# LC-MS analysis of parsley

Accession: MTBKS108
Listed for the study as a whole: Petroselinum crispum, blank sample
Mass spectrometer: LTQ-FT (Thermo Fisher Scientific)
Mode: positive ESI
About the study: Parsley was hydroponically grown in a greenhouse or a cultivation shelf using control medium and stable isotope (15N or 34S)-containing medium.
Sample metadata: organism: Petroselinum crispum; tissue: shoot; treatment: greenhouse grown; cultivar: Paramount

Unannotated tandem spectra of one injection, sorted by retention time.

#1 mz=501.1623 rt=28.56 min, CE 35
[163.075, 15],[207.094, 9],[251.258, 15],[254.287, 10],[272.262, 22],[285.119, 12],[293.016, 12],[321.273, 15]
[324.886, 54],[333.066, 13],[339.023, 38],[348.141, 18],[369.267, 42],[383.088, 27],[420.321, 18],[426.321, 100]
[437.095, 21],[441.340, 81],[446.744, 35],[447.924, 22],[454.729, 9],[457.920, 13],[459.053, 31],[475.098, 20]
[482.809, 46],[483.429, 85],[484.404, 24],[491.837, 40]

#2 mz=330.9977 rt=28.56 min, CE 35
[150.151, 6],[168.095, 13],[169.032, 5],[216.160, 2],[227.005, 2],[253.022, 9],[255.194, 2],[272.035, 4]
[273.069, 9],[286.912, 5],[289.864, 100],[295.155, 3],[299.881, 2],[301.043, 4],[313.195, 15],[314.145, 2]
[322.060, 7]

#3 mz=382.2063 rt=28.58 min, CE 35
[118.972, 4],[123.049, 4],[137.071, 14],[148.930, 8],[164.009, 4],[167.017, 45],[202.181, 5],[214.013, 5]
[220.086, 82],[235.918, 10],[238.080, 7],[242.248, 4],[252.987, 55],[261.981, 8],[263.958, 9],[279.944, 4]
[288.871, 7],[292.359, 7],[305.841, 9],[311.141, 5],[322.346, 15],[328.208, 11],[339.830, 6],[346.075, 15]
[346.761, 17],[364.254, 100],[370.095, 7],[373.659, 6]

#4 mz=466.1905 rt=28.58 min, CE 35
[161.945, 18],[222.257, 14],[263.070, 12],[268.941, 25],[277.251, 17],[278.171, 10],[285.967, 10],[291.168, 12]
[304.348, 77],[305.141, 23],[319.064, 73],[334.055, 15],[337.200, 37],[346.255, 23],[347.961, 45],[351.031, 12]
[354.976, 12],[370.138, 12],[376.035, 10],[379.211, 20],[391.158, 61],[400.127, 18],[420.029, 14],[421.400, 16]
[430.277, 10],[431.364, 11],[445.925, 21],[448.157, 100]

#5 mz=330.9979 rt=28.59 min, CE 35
[150.079, 5],[151.056, 4],[168.027, 25],[168.953, 9],[174.893, 3],[182.134, 6],[188.991, 4],[202.042, 4]
[235.072, 5],[241.000, 4],[249.935, 7],[252.907, 15],[254.945, 17],[256.240, 3],[272.097, 8],[273.103, 11]
[284.123, 3],[285.288, 4],[287.039, 4],[289.971, 100],[293.779, 3],[295.181, 11],[301.325, 8],[312.151, 33]
[313.127, 37],[321.718, 13],[324.373, 3],[325.361, 6]

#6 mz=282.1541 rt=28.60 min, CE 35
[103.136, 8],[106.009, 4],[121.142, 18],[134.044, 11],[146.918, 10],[149.094, 4],[150.007, 64],[191.010, 5]
[201.075, 7],[209.896, 7],[211.877, 5],[214.029, 8],[215.275, 15],[218.245, 6],[220.199, 11],[221.911, 6]
[228.954, 85],[239.041, 6],[245.302, 8],[246.037, 4],[246.957, 42],[250.239, 26],[254.105, 10],[262.130, 13]
[264.065, 100],[265.111, 17],[266.120, 6],[268.140, 10]

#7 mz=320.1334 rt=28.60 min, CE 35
[109.005, 3],[121.912, 5],[139.929, 22],[141.022, 29],[147.049, 3],[155.902, 2],[158.011, 100],[182.017, 5]
[200.005, 14],[217.953, 3],[224.052, 8],[235.968, 3],[238.997, 4],[260.891, 48],[266.131, 5],[267.093, 4]
[284.192, 9],[302.072, 63],[303.037, 15]

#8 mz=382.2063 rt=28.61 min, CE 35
[137.011, 10],[149.150, 7],[166.994, 90],[203.063, 6],[217.005, 7],[218.996, 7],[220.107, 78],[223.765, 4]
[235.037, 5],[236.057, 5],[237.951, 13],[248.911, 5],[252.068, 8],[253.079, 18],[276.903, 6],[280.081, 4]
[281.897, 15],[293.099, 7],[293.964, 8],[296.883, 8],[320.240, 4],[327.873, 6],[328.805, 9],[336.825, 9]
[338.285, 11],[364.229, 100],[365.143, 15],[366.124, 5]

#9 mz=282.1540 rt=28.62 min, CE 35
[88.897, 5],[120.916, 7],[138.181, 5],[144.973, 6],[150.009, 44],[152.081, 7],[192.112, 8],[199.144, 8]
[201.920, 11],[205.174, 5],[207.960, 20],[211.174, 7],[211.896, 5],[225.151, 5],[228.864, 22],[233.948, 8]
[236.037, 20],[237.997, 7],[240.225, 8],[246.169, 24],[246.798, 6],[262.073, 25],[264.056, 100],[265.046, 39]
[266.030, 14],[266.990, 21],[268.182, 8],[273.129, 10]

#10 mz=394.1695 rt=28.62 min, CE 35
[162.047, 3],[229.881, 3],[231.184, 7],[232.216, 10],[246.913, 3],[248.057, 10],[265.086, 100],[319.094, 3]
[327.726, 2],[376.227, 4]

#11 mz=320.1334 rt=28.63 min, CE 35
[108.917, 3],[126.966, 3],[139.933, 20],[141.037, 28],[158.028, 100],[182.076, 4],[199.962, 21],[224.098, 3]
[258.127, 2],[260.895, 50],[266.045, 5],[267.069, 3],[274.041, 3],[284.116, 3],[302.044, 36],[302.931, 14]
[305.848, 2],[311.083, 3]

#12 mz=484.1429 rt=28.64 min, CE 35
[143.950, 18],[171.962, 7],[190.056, 100],[322.156, 3],[466.200, 7]

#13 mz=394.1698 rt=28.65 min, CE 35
[162.063, 4],[230.152, 5],[231.130, 10],[232.112, 9],[247.205, 5],[248.051, 9],[265.109, 100],[319.099, 6]
[336.289, 2],[376.154, 5]

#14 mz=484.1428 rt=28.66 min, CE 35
[143.993, 20],[171.952, 7],[189.965, 100],[322.194, 4],[466.113, 10]

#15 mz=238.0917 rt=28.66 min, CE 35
[86.101, 4],[115.993, 8],[126.049, 3],[133.884, 3],[142.077, 14],[146.060, 5],[164.175, 4],[165.975, 5]
[166.863, 7],[168.129, 4],[169.944, 20],[174.193, 4],[181.212, 4],[184.192, 3],[192.011, 28],[192.914, 17]
[194.050, 9],[197.128, 3],[202.157, 10],[202.941, 31],[208.039, 5],[210.086, 22],[213.883, 4],[215.241, 6]
[218.989, 3],[220.059, 100],[220.851, 54],[228.816, 22]

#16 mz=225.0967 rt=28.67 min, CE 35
[104.976, 7],[110.019, 5],[118.914, 12],[133.110, 10],[137.020, 3],[147.089, 4],[160.880, 4],[164.985, 4]
[166.026, 3],[179.001, 17],[181.064, 3],[183.044, 2],[183.840, 6],[189.065, 5],[193.051, 2],[196.925, 5]
[202.046, 2],[207.005, 100],[207.964, 8],[209.089, 17]

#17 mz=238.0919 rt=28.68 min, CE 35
[107.978, 2],[116.008, 4],[122.151, 2],[136.020, 5],[142.105, 5],[160.153, 14],[164.839, 2],[169.851, 11]
[177.014, 3],[179.118, 6],[180.081, 2],[186.922, 2],[192.029, 15],[193.043, 20],[194.206, 7],[196.023, 2]
[203.034, 23],[207.095, 2],[207.880, 5],[210.160, 14],[214.773, 9],[215.916, 4],[217.182, 8],[220.086, 100]
[220.963, 29],[223.151, 8],[225.967, 5],[228.790, 25]

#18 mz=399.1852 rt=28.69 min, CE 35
[178.167, 19],[207.082, 22],[209.089, 30],[219.277, 11],[236.069, 25],[237.015, 92],[250.286, 19],[268.205, 17]
[270.181, 32],[279.324, 16],[292.332, 25],[295.213, 17],[298.929, 29],[305.884, 24],[313.042, 27],[322.165, 23]
[338.977, 20],[341.169, 20],[341.843, 46],[351.165, 29],[356.049, 18],[363.353, 11],[365.159, 12],[369.235, 14]
[372.288, 13],[377.873, 19],[381.052, 100],[382.203, 30]

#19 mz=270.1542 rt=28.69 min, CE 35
[91.018, 3],[93.085, 5],[94.901, 6],[108.094, 8],[119.033, 9],[120.982, 9],[152.940, 100],[163.034, 12]
[166.145, 6],[172.025, 5],[182.149, 14],[183.128, 7],[199.996, 6],[203.126, 10],[208.091, 15],[211.137, 24]
[212.097, 12],[224.181, 48],[225.075, 25],[226.055, 13],[229.094, 36],[229.953, 3],[242.263, 20],[243.212, 14]
[246.974, 4],[251.291, 14],[252.140, 47],[253.177, 14]

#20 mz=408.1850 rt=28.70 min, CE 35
[211.075, 9],[228.191, 3],[246.156, 2],[260.181, 4],[261.106, 6],[289.918, 100],[349.254, 2],[389.808, 9]

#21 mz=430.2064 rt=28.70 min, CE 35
[148.018, 4],[166.111, 100],[182.049, 2],[195.180, 15],[203.905, 2],[219.057, 3],[226.937, 2],[269.087, 3]
[272.968, 9],[273.771, 3],[284.052, 8],[311.856, 3],[312.951, 5],[314.112, 3],[314.987, 4],[325.227, 3]
[329.973, 3],[330.703, 3],[344.119, 12],[357.115, 4],[358.973, 4],[377.239, 2],[394.091, 8],[394.950, 8]
[398.202, 3],[412.202, 37],[413.100, 7]

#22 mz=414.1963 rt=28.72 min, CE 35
[136.024, 90],[159.078, 19],[165.003, 14],[233.783, 18],[235.261, 10],[252.160, 49],[264.333, 76],[270.109, 13]
[283.260, 18],[288.098, 18],[293.065, 15],[296.082, 20],[298.119, 25],[301.321, 17],[312.061, 10],[324.187, 10]
[327.027, 32],[348.059, 22],[354.921, 13],[370.147, 34],[373.205, 45],[376.052, 14],[378.254, 38],[382.161, 18]
[386.290, 20],[394.988, 21],[395.833, 100],[405.343, 18]

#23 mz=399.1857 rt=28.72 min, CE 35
[166.914, 18],[173.203, 37],[189.225, 25],[217.988, 13],[233.041, 9],[237.112, 66],[250.064, 19],[266.904, 11]
[279.089, 11],[281.009, 23],[295.251, 10],[297.198, 7],[298.066, 10],[312.971, 19],[315.162, 11],[319.331, 15]
[325.212, 11],[338.773, 6],[345.363, 17],[352.815, 24],[353.705, 13],[355.150, 12],[363.284, 8],[364.102, 15]
[372.277, 10],[381.137, 100],[382.437, 53],[390.127, 21]

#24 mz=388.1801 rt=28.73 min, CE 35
[133.001, 3],[147.838, 3],[163.128, 4],[190.096, 5],[191.004, 9],[195.024, 100],[208.173, 7],[209.101, 99]
[226.009, 11],[290.070, 3],[344.224, 3],[356.985, 2],[358.429, 5],[369.935, 19],[370.954, 3]

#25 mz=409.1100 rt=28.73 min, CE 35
[137.141, 3],[201.028, 11],[201.928, 6],[211.136, 21],[212.151, 7],[213.157, 3],[216.213, 4],[227.147, 6]
[233.112, 5],[245.181, 5],[247.112, 39],[251.070, 3],[260.122, 13],[261.100, 28],[262.055, 7],[290.013, 34]
[291.028, 100],[334.146, 6],[340.811, 5],[349.049, 6],[351.163, 8],[353.992, 5],[373.712, 7],[382.396, 4]
[390.328, 12],[391.208, 29],[392.404, 5],[400.185, 46]

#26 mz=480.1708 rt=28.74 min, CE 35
[151.083, 10],[169.002, 75],[192.785, 16],[204.953, 9],[211.017, 16],[235.055, 45],[247.103, 40],[258.912, 16]
[265.161, 98],[276.854, 10],[281.965, 10],[282.983, 53],[299.794, 9],[300.904, 69],[312.035, 21],[318.295, 32]
[319.284, 14],[320.736, 16],[335.371, 15],[348.148, 18],[396.264, 8],[402.208, 18],[408.244, 17],[422.076, 9]
[436.279, 100],[444.157, 8],[462.014, 79],[471.217, 14]

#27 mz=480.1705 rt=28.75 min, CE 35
[151.063, 9],[169.023, 64],[193.032, 22],[210.901, 7],[235.054, 42],[247.026, 17],[258.943, 14],[264.945, 91]
[281.964, 9],[283.096, 23],[289.105, 6],[294.940, 8],[300.215, 8],[300.935, 54],[312.073, 7],[318.215, 14]
[330.076, 18],[330.911, 27],[333.114, 7],[348.144, 10],[362.018, 16],[402.252, 11],[408.157, 13],[434.079, 7]
[436.185, 100],[443.979, 7],[462.017, 50],[463.072, 12]

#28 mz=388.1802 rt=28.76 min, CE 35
[133.059, 2],[148.144, 3],[162.913, 3],[191.124, 5],[195.138, 67],[209.051, 100],[226.118, 13],[300.018, 2]
[358.282, 4],[370.120, 16],[370.948, 3]

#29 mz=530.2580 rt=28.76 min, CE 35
[166.054, 100],[511.490, 4],[512.248, 8]

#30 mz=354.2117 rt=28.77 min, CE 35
[147.011, 6],[147.869, 11],[157.028, 22],[172.206, 14],[174.997, 13],[182.055, 20],[188.056, 8],[191.192, 20]
[224.092, 19],[229.116, 9],[231.802, 11],[236.152, 22],[257.977, 100],[261.131, 22],[268.052, 12],[284.176, 31]
[289.069, 7],[295.181, 8],[298.138, 17],[308.101, 27],[311.819, 6],[313.200, 18],[318.321, 8],[323.853, 11]
[331.152, 9],[336.123, 72],[337.003, 20],[345.046, 23]

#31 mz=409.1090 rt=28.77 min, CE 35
[167.087, 5],[180.867, 4],[211.065, 18],[212.945, 13],[217.086, 5],[228.263, 19],[244.223, 6],[247.066, 79]
[260.275, 13],[261.212, 46],[279.260, 5],[290.043, 32],[291.070, 100],[304.350, 6],[309.232, 4],[323.041, 5]
[337.215, 5],[348.247, 5],[350.920, 9],[351.663, 5],[362.949, 5],[364.238, 13],[365.258, 5],[373.179, 5]
[378.957, 18],[390.157, 30],[391.238, 32],[400.198, 54]

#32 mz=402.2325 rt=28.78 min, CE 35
[133.024, 3],[195.019, 100]

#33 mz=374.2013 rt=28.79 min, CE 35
[195.131, 100],[356.373, 15],[356.981, 16]

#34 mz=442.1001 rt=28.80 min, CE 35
[160.007, 4],[179.989, 3],[189.040, 2],[194.167, 8],[200.161, 3],[213.100, 3],[245.940, 7],[248.182, 3]
[262.874, 2],[267.909, 2],[279.976, 100],[284.897, 3],[301.178, 4],[307.776, 3],[321.215, 7],[324.038, 11]
[379.200, 6],[380.078, 3],[388.135, 7],[394.262, 2],[398.231, 14],[406.217, 5],[410.870, 4],[413.293, 5]
[420.224, 4],[424.250, 27],[425.134, 12],[432.444, 6]

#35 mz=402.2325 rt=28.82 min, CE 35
[133.086, 3],[195.065, 100]

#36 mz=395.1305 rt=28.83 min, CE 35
[161.883, 3],[231.024, 8],[232.111, 9],[233.237, 6],[247.179, 6],[248.061, 10],[249.035, 4],[265.008, 100]
[265.995, 23],[319.136, 3],[336.370, 2],[358.807, 2],[376.097, 3],[377.224, 2],[386.061, 2]

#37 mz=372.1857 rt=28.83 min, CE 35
[112.905, 2],[129.043, 3],[173.076, 3],[210.066, 100],[225.251, 2],[235.988, 2],[241.255, 4],[250.174, 3]
[255.057, 2],[282.019, 3],[294.859, 7],[307.790, 6],[311.858, 4],[313.078, 3],[353.085, 3],[354.237, 26]
[355.245, 9],[362.700, 4]

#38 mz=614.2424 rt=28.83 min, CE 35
[173.103, 23],[202.988, 10],[215.180, 26],[232.962, 55],[251.038, 90],[257.250, 10],[258.909, 8],[263.042, 27]
[267.208, 11],[269.099, 41],[281.174, 23],[294.981, 20],[297.897, 18],[299.091, 17],[305.117, 35],[323.066, 22]
[340.998, 14],[359.303, 33],[376.957, 26],[394.924, 30],[412.500, 11],[413.142, 100],[430.193, 7],[431.015, 10]
[453.330, 8],[491.581, 8],[596.155, 75],[597.580, 11]

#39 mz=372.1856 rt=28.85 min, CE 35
[107.098, 3],[110.148, 3],[128.128, 4],[136.010, 3],[150.154, 5],[165.030, 11],[175.008, 3],[192.051, 4]
[192.857, 9],[207.207, 2],[210.016, 100],[222.905, 3],[236.933, 2],[240.879, 2],[271.754, 5],[295.175, 7]
[299.760, 8],[312.734, 3],[336.345, 7],[344.238, 3],[354.376, 25],[355.273, 5],[362.988, 8]

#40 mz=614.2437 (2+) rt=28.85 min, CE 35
[172.980, 16],[199.031, 9],[203.062, 24],[215.103, 35],[233.025, 58],[251.035, 100],[252.614, 9],[253.221, 10]
[259.009, 9],[263.008, 40],[269.261, 24],[281.044, 26],[291.084, 11],[297.946, 18],[298.868, 31],[305.125, 42]
[322.846, 20],[358.982, 27],[377.125, 62],[394.459, 17],[395.122, 34],[412.671, 65],[413.299, 14],[452.199, 10]
[464.251, 11],[482.488, 11],[495.920, 11],[596.167, 94]

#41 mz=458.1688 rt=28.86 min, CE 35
[146.027, 10],[166.079, 3],[296.182, 100],[326.322, 2],[440.263, 8]

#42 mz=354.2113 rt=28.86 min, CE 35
[157.087, 11],[162.951, 14],[179.964, 9],[186.041, 9],[192.023, 15],[199.989, 17],[203.161, 15],[208.088, 19]
[208.857, 9],[213.976, 15],[231.809, 27],[246.047, 15],[251.234, 19],[257.981, 88],[274.053, 10],[290.999, 8]
[293.781, 19],[294.932, 8],[300.731, 12],[307.763, 42],[310.013, 9],[313.129, 27],[318.309, 14],[326.316, 15]
[331.129, 15],[336.136, 100],[337.297, 25],[345.078, 48]

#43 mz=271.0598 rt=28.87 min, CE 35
[119.012, 4],[120.921, 7],[128.887, 3],[145.020, 9],[152.994, 100],[154.081, 5],[164.870, 3],[182.963, 3]
[185.034, 6],[186.902, 5],[197.057, 5],[203.044, 14],[211.013, 3],[222.085, 4],[224.166, 36],[225.164, 38]
[225.907, 7],[227.141, 9],[229.020, 21],[230.060, 3],[235.060, 5],[237.162, 4],[243.176, 18],[248.257, 3]
[252.244, 14],[253.275, 11],[254.156, 3],[255.173, 3]

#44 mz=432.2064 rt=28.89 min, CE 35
[182.076, 2],[195.184, 3],[209.229, 3],[222.828, 3],[252.305, 9],[252.930, 47],[270.247, 13],[281.170, 10]
[282.191, 38],[282.849, 100],[285.287, 2],[295.078, 3],[303.025, 2],[322.828, 2],[357.268, 4],[383.241, 2]
[396.159, 4],[401.166, 3],[413.877, 27],[414.785, 20],[423.007, 3]

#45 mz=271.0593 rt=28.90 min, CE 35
[118.965, 7],[120.967, 6],[145.130, 14],[146.974, 4],[147.917, 3],[151.964, 7],[152.999, 100],[158.203, 8]
[163.042, 8],[169.059, 4],[178.170, 4],[185.171, 3],[187.040, 4],[197.175, 4],[198.966, 6],[201.110, 6]
[203.177, 21],[210.066, 3],[221.943, 4],[224.275, 41],[225.160, 38],[226.100, 10],[227.099, 15],[228.969, 44]
[235.175, 4],[243.075, 14],[252.221, 21],[253.129, 24]

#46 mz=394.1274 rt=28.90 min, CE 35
[230.232, 6],[231.111, 48],[232.136, 31],[246.892, 5],[247.916, 14],[265.097, 100],[273.220, 3],[319.242, 5]
[335.273, 9],[336.375, 8],[347.885, 2],[356.378, 3],[375.735, 2]

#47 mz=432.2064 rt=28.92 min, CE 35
[149.908, 2],[252.298, 12],[253.029, 30],[257.158, 2],[270.204, 5],[281.203, 4],[281.962, 5],[282.734, 100]
[285.123, 2],[303.012, 3],[314.140, 2],[357.200, 3],[387.847, 2],[412.968, 2],[414.182, 13],[414.857, 18]

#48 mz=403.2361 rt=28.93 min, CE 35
[133.032, 3],[195.112, 100],[196.024, 56],[356.942, 2]

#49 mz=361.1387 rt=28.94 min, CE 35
[343.218, 100]

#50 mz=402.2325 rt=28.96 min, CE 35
[132.990, 3],[195.026, 100],[196.082, 50]

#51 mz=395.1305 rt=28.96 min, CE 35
[147.997, 10],[170.907, 6],[201.195, 10],[218.105, 6],[227.092, 7],[232.127, 15],[233.123, 26],[234.171, 81]
[244.080, 14],[249.223, 20],[252.097, 14],[259.203, 13],[260.990, 7],[267.180, 100],[275.280, 13],[276.287, 6]
[292.121, 6],[303.270, 6],[330.895, 9],[332.335, 11],[333.165, 19],[337.215, 11],[338.386, 8],[358.232, 12]
[360.125, 8],[377.166, 19],[378.244, 47],[386.717, 8]
